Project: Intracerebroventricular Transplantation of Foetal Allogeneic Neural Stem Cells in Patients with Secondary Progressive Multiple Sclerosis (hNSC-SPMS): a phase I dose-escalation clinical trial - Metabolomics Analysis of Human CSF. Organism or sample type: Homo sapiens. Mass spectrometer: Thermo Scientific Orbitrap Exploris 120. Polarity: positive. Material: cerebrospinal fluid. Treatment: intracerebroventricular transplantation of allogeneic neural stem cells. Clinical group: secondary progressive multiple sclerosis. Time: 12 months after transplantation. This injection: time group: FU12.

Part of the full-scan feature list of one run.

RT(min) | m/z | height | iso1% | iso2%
1.67 | 184.961 | 1.1e5 | - | -
1.67 | 177.967 | 7.9e4 | - | -
1.67 | 227.983 | 7.8e4 | - | -
1.67 | 258.887 | 6.9e4 | - | -
1.67 | 96.961 | 6.4e4 | - | -
1.67 | 174.977 | 6.2e4 | - | -
1.67 | 163.940 | 5.4e4 | - | -
1.67 | 293.855 | 5.0e4 | - | -
1.67 | 117.935 | 5.0e4 | - | -
1.67 | 140.987 | 5.0e4 | - | -
1.67 | 175.977 | 4.6e4 | - | -
1.67 | 103.039 | 1.8e5 | - | -
1.67 | 236.939 | 6.6e4 | - | -
1.67 | 300.261 | 4.8e4 | - | -
1.69 | 110.522 | 7.5e4 | - | -
1.71 | 156.042 | 6.2e4 | - | -
1.71 | 194.118 | 1.6e5 | - | -
1.72 | 90.009 | 1.0e5 | - | -
1.72 | 159.065 | 4.6e4 | - | -
1.73 | 195.123 | 8.2e5 | 8 | 3
1.73 | 240.181 | 1.8e5 | - | -
1.73 | 110.522 | 7.9e4 | - | -
1.73 | 247.167 | 1.1e5 | - | -
1.74 | 252.073 | 2.1e5 | - | -
1.74 | 220.118 | 1.2e5 | - | -
1.74 | 144.102 | 8.8e4 | - | -
1.74 | 173.078 | 6.4e4 | - | -
1.74 | 233.100 | 5.3e4 | - | -
1.74 | 166.084 | 1.1e5 | - | -
1.75 | 232.154 | 3.8e5 | 10 | -
1.75 | 110.522 | 1.0e5 | - | -
1.76 | 173.128 | 3.3e5 | - | -
1.76 | 277.126 | 3.0e5 | - | -
1.76 | 247.115 | 1.1e5 | - | -
1.76 | 195.110 | 7.7e4 | - | -
1.76 | 155.118 | 2.0e5 | - | -
1.76 | 247.129 | 1.9e5 | - | -
1.77 | 157.084 | 5.6e5 | - | -
1.77 | 258.218 | 8.1e4 | - | -
1.77 | 275.110 | 2.3e5 | - | -
1.77 | 321.152 | 1.8e5 | - | -
1.77 | 277.105 | 1.7e5 | - | -
1.77 | 133.086 | 1.0e5 | - | -
1.77 | 316.197 | 8.0e4 | - | -
1.77 | 166.086 | 7.4e4 | - | -
1.77 | 146.118 | 6.5e4 | - | -
1.77 | 126.091 | 6.1e4 | - | -
1.77 | 259.014 | 6.1e4 | - | -
1.77 | 112.520 | 5.5e4 | - | -
1.77 | 184.097 | 4.9e4 | - | -
1.77 | 630.192 | 4.7e4 | - | -
1.78 | 192.099 | 8.1e5 | - | -
1.78 | 137.096 | 3.9e5 | - | -
1.78 | 155.107 | 3.2e5 | - | -
1.78 | 173.130 | 3.0e5 | - | -
1.78 | 121.966 | 2.8e5 | - | -
1.78 | 187.094 | 2.2e5 | - | -
1.78 | 152.107 | 2.1e5 | - | -
1.78 | 136.112 | 1.8e5 | - | -
1.78 | 159.092 | 1.6e5 | - | -
1.78 | 201.073 | 1.1e5 | - | -
1.78 | 269.138 | 9.6e4 | - | -
1.78 | 169.097 | 7.1e4 | - | -
1.78 | 257.147 | 6.7e4 | - | -
1.78 | 155.070 | 6.4e4 | - | -
1.78 | 365.193 | 6.2e4 | - | -
1.78 | 411.094 | 5.5e4 | - | -
1.78 | 171.101 | 4.6e4 | - | -
1.78 | 140.068 | 5.6e5 | - | -
1.78 | 182.069 | 3.5e5 | - | -
1.78 | 149.953 | 2.9e5 | - | -
1.78 | 123.964 | 2.0e5 | - | -
1.78 | 213.123 | 1.3e5 | - | -
1.78 | 87.092 | 1.1e5 | - | -
1.78 | 183.113 | 9.5e4 | - | -
1.78 | 171.113 | 6.8e4 | - | -
1.78 | 279.232 | 6.5e4 | - | -
1.78 | 173.081 | 5.4e4 | - | -
1.78 | 270.214 | 5.2e4 | - | -
1.78 | 108.015 | 5.0e4 | - | -
1.78 | 338.342 | 4.9e4 | - | -
1.78 | 100.112 | 4.7e4 | - | -
1.78 | 105.954 | 4.6e4 | - | -
1.79 | 113.964 | 7.0e5 | - | -
1.79 | 244.154 | 4.7e5 | - | -
1.79 | 169.134 | 3.9e5 | - | -
1.79 | 215.089 | 2.2e5 | - | -
1.79 | 506.962 | 1.7e5 | - | -
1.79 | 508.961 | 1.5e5 | - | -
1.79 | 115.964 | 1.5e5 | - | -
1.79 | 174.029 | 1.1e5 | - | -
1.79 | 76.039 | 8.8e4 | - | -
1.79 | 83.060 | 8.6e4 | - | -
1.79 | 117.960 | 7.9e4 | - | -
1.79 | 115.076 | 7.6e4 | - | -
1.79 | 168.102 | 7.5e4 | - | -
1.79 | 211.094 | 7.2e4 | - | -
1.79 | 113.060 | 6.7e4 | - | -
1.79 | 227.089 | 6.5e4 | - | -
1.79 | 158.986 | 5.5e4 | - | -
1.79 | 100.040 | 5.3e4 | - | -
1.79 | 101.060 | 5.2e4 | - | -
1.79 | 383.204 | 4.7e4 | - | -
1.79 | 80.050 | 4.7e4 | - | -
1.79 | 158.096 | 4.0e5 | - | -
1.79 | 319.136 | 2.3e5 | - | -
1.79 | 295.129 | 1.6e5 | - | -
1.79 | 157.989 | 7.3e4 | - | -
1.79 | 210.110 | 7.2e4 | - | -
1.79 | 152.071 | 7.1e4 | - | -
1.79 | 127.075 | 6.6e4 | - | -
1.79 | 143.070 | 6.1e4 | - | -
1.79 | 486.113 | 4.6e4 | - | -
1.79 | 372.259 | 4.0e5 | - | -
1.79 | 227.125 | 9.4e4 | - | -
1.80 | 183.099 | 4.5e5 | - | -
1.80 | 269.126 | 4.4e5 | - | -
1.80 | 99.014 | 2.6e5 | - | -
1.80 | 143.107 | 1.5e5 | - | -
1.80 | 150.128 | 1.5e5 | - | -
1.80 | 201.110 | 1.4e5 | - | -
1.80 | 135.102 | 1.2e5 | - | -
1.80 | 167.107 | 7.2e4 | - | -
1.80 | 160.097 | 7.1e4 | - | -
1.80 | 371.228 | 5.9e5 | - | -
1.80 | 199.094 | 2.3e5 | - | -
1.80 | 225.110 | 2.3e5 | - | -
1.80 | 213.160 | 2.0e5 | - | -
1.80 | 139.087 | 1.9e5 | - | -
1.80 | 208.094 | 8.7e4 | - | -
1.80 | 154.086 | 6.8e4 | - | -
1.80 | 177.112 | 5.7e4 | - | -
1.81 | 245.100 | 7.7e5 | - | -
1.81 | 891.380 | 5.9e5 | - | -
1.81 | 163.034 | 1.1e5 | - | -
1.81 | 175.096 | 8.1e4 | - | -
1.81 | 110.522 | 2.3e5 | - | -
1.81 | 836.981 | 1.6e5 | - | -
1.81 | 836.919 | 1.5e5 | - | -
1.81 | 892.779 | 1.5e5 | - | -
1.81 | 836.793 | 1.5e5 | 76 | -
1.81 | 170.469 | 4.6e4 | - | -
1.82 | 275.147 | 8.7e5 | - | -
1.82 | 253.165 | 4.2e5 | - | -
1.82 | 836.856 | 2.1e5 | - | -
1.82 | 957.406 | 1.5e5 | - | -
1.82 | 957.549 | 1.1e5 | - | -
1.82 | 956.477 | 1.0e5 | - | -
1.83 | 289.126 | 8.1e5 | - | -
1.83 | 454.049 | 7.9e5 | - | -
1.83 | 265.118 | 4.7e5 | - | -
1.83 | 347.168 | 1.7e5 | - | -
1.83 | 243.120 | 6.1e5 | - | -
1.83 | 185.128 | 2.9e5 | - | -
1.83 | 303.142 | 2.6e5 | - | -
1.83 | 459.257 | 2.5e5 | - | -
1.83 | 253.141 | 1.9e5 | - | -
1.83 | 297.242 | 1.6e5 | - | -
1.83 | 127.076 | 1.5e5 | - | -
1.83 | 737.732 | 1.4e5 | - | -
1.83 | 737.622 | 1.2e5 | - | -
1.83 | 342.212 | 1.1e5 | - | -
1.83 | 948.225 | 9.6e4 | - | -
1.83 | 365.194 | 8.4e4 | - | -
1.84 | 118.086 | 7.3e5 | - | -
1.84 | 333.152 | 5.8e5 | - | -
1.84 | 328.197 | 4.8e5 | - | -
1.84 | 95.061 | 4.5e5 | - | -
1.84 | 84.044 | 4.5e5 | - | -
1.84 | 211.130 | 4.2e5 | - | -
1.84 | 190.979 | 3.6e5 | - | -
1.84 | 171.138 | 3.2e5 | - | -
1.84 | 100.076 | 2.9e5 | - | -
1.84 | 299.258 | 2.2e5 | - | -
1.84 | 223.094 | 2.2e5 | - | -
1.84 | 192.976 | 2.1e5 | - | -
1.84 | 141.091 | 2.1e5 | - | -
1.84 | 102.055 | 1.9e5 | - | -
1.84 | 189.149 | 1.8e5 | - | -
1.84 | 405.239 | 1.7e5 | - | -
1.84 | 115.964 | 1.7e5 | - | -
1.84 | 128.071 | 1.5e5 | - | -
1.84 | 239.176 | 1.3e5 | - | -
1.84 | 386.239 | 1.2e5 | - | -
1.84 | 185.080 | 9.6e4 | - | -
1.84 | 257.172 | 9.1e4 | - | -
1.84 | 155.070 | 8.9e4 | - | -
1.84 | 136.062 | 7.8e4 | - | -
1.84 | 146.081 | 6.6e4 | - | -
1.84 | 110.522 | 3.3e5 | - | -
1.84 | 213.110 | 3.1e5 | - | -
1.84 | 115.076 | 2.2e5 | - | -
1.84 | 183.102 | 1.8e5 | - | -
1.84 | 101.060 | 1.8e5 | - | -
1.84 | 253.216 | 1.5e5 | - | -
1.84 | 330.163 | 1.4e5 | - | -
1.84 | 124.039 | 1.0e5 | - | -
1.84 | 303.058 | 9.3e4 | - | -
1.84 | 213.076 | 9.2e4 | - | -
1.84 | 165.091 | 7.2e4 | - | -
1.84 | 259.115 | 3.1e5 | - | -
1.84 | 218.079 | 2.3e5 | - | -
1.84 | 257.099 | 2.1e5 | - | -
1.84 | 156.102 | 1.5e5 | - | -
1.84 | 169.085 | 1.5e5 | - | -
1.84 | 255.156 | 1.2e5 | - | -
1.84 | 169.086 | 1.0e5 | - | -
1.84 | 282.279 | 7.2e4 | - | -
1.85 | 213.142 | 5.9e5 | - | -
1.85 | 259.151 | 4.5e5 | - | -
1.85 | 385.220 | 4.2e5 | - | -
1.85 | 363.238 | 3.8e5 | - | -
1.85 | 252.157 | 3.2e5 | - | -
1.85 | 269.172 | 2.6e5 | - | -
1.85 | 102.092 | 1.3e5 | - | -
1.85 | 187.097 | 6.6e4 | - | -
1.85 | 239.149 | 6.0e4 | - | -
1.85 | 102.034 | 3.8e5 | - | -
1.85 | 160.079 | 1.6e5 | - | -
1.85 | 267.120 | 1.4e5 | - | -
1.85 | 103.508 | 1.1e5 | - | -
1.85 | 295.115 | 7.9e4 | - | -
1.85 | 73.532 | 6.9e4 | - | -
1.85 | 147.031 | 6.4e4 | - | -
1.85 | 279.232 | 5.6e4 | - | -
1.86 | 209.128 | 2.5e5 | - | -
1.86 | 199.144 | 2.3e5 | - | -
1.86 | 90.008 | 1.8e5 | - | -
1.86 | 238.141 | 9.8e4 | - | -
1.86 | 237.110 | 9.8e4 | - | -
1.86 | 112.520 | 9.1e4 | - | -
1.86 | 960.823 | 6.7e4 | - | -
1.86 | 130.050 | 5.4e4 | - | -
1.86 | 345.227 | 2.1e5 | - | -
1.86 | 257.168 | 1.8e5 | - | -
1.86 | 73.065 | 1.0e5 | - | -
1.86 | 185.081 | 7.1e4 | - | -
1.86 | 167.963 | 5.8e4 | - | -
1.87 | 99.012 | 1.3e5 | - | -
1.87 | 209.115 | 1.1e5 | - | -
1.87 | 255.120 | 9.9e4 | - | -
1.87 | 110.060 | 8.2e4 | - | -
1.87 | 766.981 | 7.9e4 | - | -
1.87 | 764.201 | 7.4e4 | - | -
1.87 | 178.991 | 5.7e4 | - | -
1.87 | 237.221 | 4.9e4 | - | -
1.87 | 356.228 | 6.8e5 | - | -
1.87 | 245.136 | 3.6e5 | - | -
1.87 | 99.014 | 3.4e5 | - | -
1.87 | 94.045 | 2.8e5 | - | -
1.87 | 321.131 | 2.5e5 | - | -
1.87 | 123.081 | 1.7e5 | - | -
1.87 | 77.999 | 1.7e5 | - | -
1.87 | 299.149 | 8.8e4 | - | -
1.87 | 341.305 | 6.5e4 | - | -
1.88 | 149.117 | 5.0e5 | - | -
1.88 | 400.254 | 4.4e5 | - | -
1.88 | 444.280 | 3.6e5 | - | -
1.88 | 221.078 | 1.6e5 | - | -
1.88 | 195.993 | 1.3e5 | - | -
1.88 | 112.520 | 9.7e4 | - | -
1.88 | 95.502 | 7.0e4 | - | -
1.88 | 668.178 | 6.4e4 | - | -
1.88 | 115.039 | 6.0e4 | - | -
1.88 | 197.128 | 3.1e5 | - | -
1.88 | 361.222 | 2.7e5 | 22 | -
1.88 | 236.126 | 2.3e5 | - | -
1.88 | 301.126 | 1.8e5 | - | -
1.88 | 214.144 | 8.0e4 | - | -
1.88 | 859.474 | 7.3e4 | - | -
1.88 | 118.050 | 6.1e4 | - | -
1.88 | 108.015 | 5.9e4 | - | -
1.89 | 212.126 | 5.4e5 | - | -
1.89 | 119.086 | 4.0e5 | 11 | -
1.89 | 210.089 | 3.7e5 | - | -
1.89 | 287.147 | 3.5e5 | - | -
1.89 | 217.191 | 3.3e5 | - | -
1.89 | 114.017 | 2.6e5 | - | -
1.89 | 90.008 | 2.1e5 | - | -
1.89 | 272.058 | 1.9e5 | - | -
1.89 | 154.556 | 1.7e5 | - | -
1.89 | 137.096 | 1.6e5 | - | -
1.89 | 156.991 | 1.6e5 | - | -
1.89 | 195.113 | 1.4e5 | - | -
1.89 | 113.017 | 1.3e5 | - | -
1.89 | 862.978 | 1.2e5 | - | -
1.89 | 340.197 | 9.3e4 | - | -
1.89 | 272.230 | 8.9e4 | - | -
1.89 | 187.126 | 6.7e4 | - | -
1.89 | 95.086 | 6.5e4 | - | -
1.89 | 166.086 | 5.9e4 | - | -
1.89 | 241.180 | 5.4e4 | - | -
1.89 | 235.206 | 5.3e4 | - | -
1.89 | 141.983 | 4.8e4 | - | -
1.89 | 98.014 | 2.5e5 | - | -
1.89 | 269.211 | 1.9e5 | - | -
1.89 | 170.096 | 1.6e5 | - | -
1.89 | 862.853 | 1.4e5 | - | -
1.89 | 862.727 | 1.0e5 | - | -
1.89 | 766.758 | 1.0e5 | 159 | -
1.89 | 766.869 | 9.5e4 | 103 | -
1.89 | 157.989 | 9.4e4 | - | -
1.89 | 521.136 | 8.9e4 | - | -
1.89 | 594.158 | 8.4e4 | - | -
1.89 | 170.154 | 8.2e4 | - | -
1.89 | 764.314 | 7.9e4 | - | -
1.89 | 217.180 | 7.4e4 | - | -
1.89 | 121.958 | 6.2e4 | - | -
1.89 | 94.546 | 6.0e4 | - | -
1.89 | 327.253 | 5.4e4 | - | -
1.89 | 159.113 | 4.7e4 | - | -
1.89 | 132.066 | 4.7e4 | - | -
1.89 | 215.125 | 4.1e5 | - | -
1.89 | 99.014 | 3.7e5 | - | -
1.89 | 102.509 | 2.3e5 | - | -
1.89 | 317.194 | 1.9e5 | - | -
1.89 | 115.016 | 1.3e5 | - | -
1.89 | 210.146 | 1.2e5 | - | -
1.89 | 104.507 | 1.1e5 | - | -
1.89 | 94.502 | 1.1e5 | - | -
1.89 | 281.172 | 1.0e5 | - | -
1.89 | 265.105 | 9.2e4 | - | -
1.89 | 113.096 | 5.3e4 | - | -
1.89 | 175.090 | 5.2e4 | - | -
1.89 | 129.091 | 4.8e4 | - | -
1.90 | 111.519 | 4.3e5 | - | -
1.90 | 97.515 | 3.7e5 | - | -
1.90 | 131.974 | 2.9e5 | - | -
1.90 | 93.504 | 1.7e5 | - | -
1.90 | 225.110 | 1.5e5 | - | -
1.90 | 223.169 | 1.3e5 | - | -
1.90 | 152.995 | 8.8e4 | - | -
1.90 | 115.075 | 8.8e4 | - | -
1.90 | 167.999 | 7.6e4 | - | -
1.90 | 125.096 | 4.9e4 | - | -
1.90 | 213.160 | 4.5e5 | - | -
1.90 | 186.149 | 3.8e5 | - | -
1.90 | 153.127 | 3.4e5 | - | -
1.90 | 193.084 | 2.5e5 | - | -
1.90 | 211.131 | 1.7e5 | - | -
1.90 | 135.117 | 1.5e5 | - | -
1.90 | 89.008 | 1.5e5 | - | -
1.90 | 153.091 | 1.3e5 | - | -
1.90 | 171.101 | 1.1e5 | - | -
1.90 | 561.128 | 9.8e4 | - | -
1.90 | 253.104 | 7.4e4 | - | -
1.90 | 188.128 | 7.2e4 | - | -
1.90 | 311.146 | 6.7e4 | - | -
1.91 | 271.152 | 6.6e5 | - | -
1.91 | 206.115 | 6.5e5 | - | -
1.91 | 175.034 | 3.6e5 | - | -
1.91 | 184.133 | 2.6e5 | - | -
1.91 | 137.133 | 2.2e5 | - | -
1.91 | 243.157 | 1.8e5 | - | -
1.91 | 445.277 | 1.1e5 | - | -
1.91 | 246.243 | 7.5e5 | - | -
1.91 | 248.126 | 4.3e5 | - | -
1.91 | 441.246 | 2.9e5 | - | -
1.91 | 268.152 | 1.6e5 | - | -
1.91 | 155.993 | 7.6e4 | - | -
1.91 | 311.009 | 6.7e4 | - | -
1.91 | 285.131 | 6.1e4 | - | -
1.91 | 195.123 | 5.7e4 | - | -
1.91 | 241.104 | 5.4e4 | - | -
1.92 | 198.149 | 4.6e5 | - | -
1.92 | 238.141 | 3.6e5 | - | -
1.92 | 269.136 | 3.1e5 | - | -
1.92 | 216.159 | 2.5e5 | - | -
1.92 | 163.039 | 1.8e5 | - | -
1.92 | 116.015 | 7.3e4 | - | -
1.92 | 313.162 | 6.0e4 | - | -
1.92 | 151.075 | 5.6e4 | - | -
1.92 | 199.097 | 5.6e4 | - | -
1.92 | 138.055 | 4.7e4 | - | -
1.92 | 184.485 | 4.6e4 | - | -
1.92 | 171.014 | 2.4e5 | - | -
1.92 | 629.196 | 2.3e5 | - | -
1.92 | 194.030 | 2.0e5 | - | -
1.92 | 327.217 | 1.2e5 | - | -
1.92 | 112.528 | 1.1e5 | - | -
1.92 | 197.000 | 1.1e5 | - | -
1.92 | 291.196 | 1.0e5 | - | -
1.92 | 309.167 | 9.5e4 | - | -
1.92 | 271.115 | 8.8e4 | - | -
1.92 | 337.162 | 6.0e4 | - | -
1.92 | 480.157 | 5.5e4 | - | -
1.92 | 174.029 | 4.7e4 | - | -
1.93 | 250.141 | 4.2e5 | - | -
1.93 | 153.055 | 3.9e5 | - | -
1.93 | 267.157 | 3.6e5 | 13 | -
1.93 | 367.209 | 2.5e5 | - | -
1.93 | 228.159 | 2.0e5 | - | -
1.93 | 127.112 | 1.5e5 | - | -
1.93 | 227.164 | 1.3e5 | - | -
1.93 | 235.094 | 1.2e5 | - | -
1.93 | 265.035 | 1.0e5 | - | -
1.93 | 353.157 | 9.5e4 | - | -
1.93 | 145.122 | 8.2e4 | - | -
1.93 | 223.094 | 7.8e4 | - | -
1.93 | 277.105 | 7.1e4 | - | -
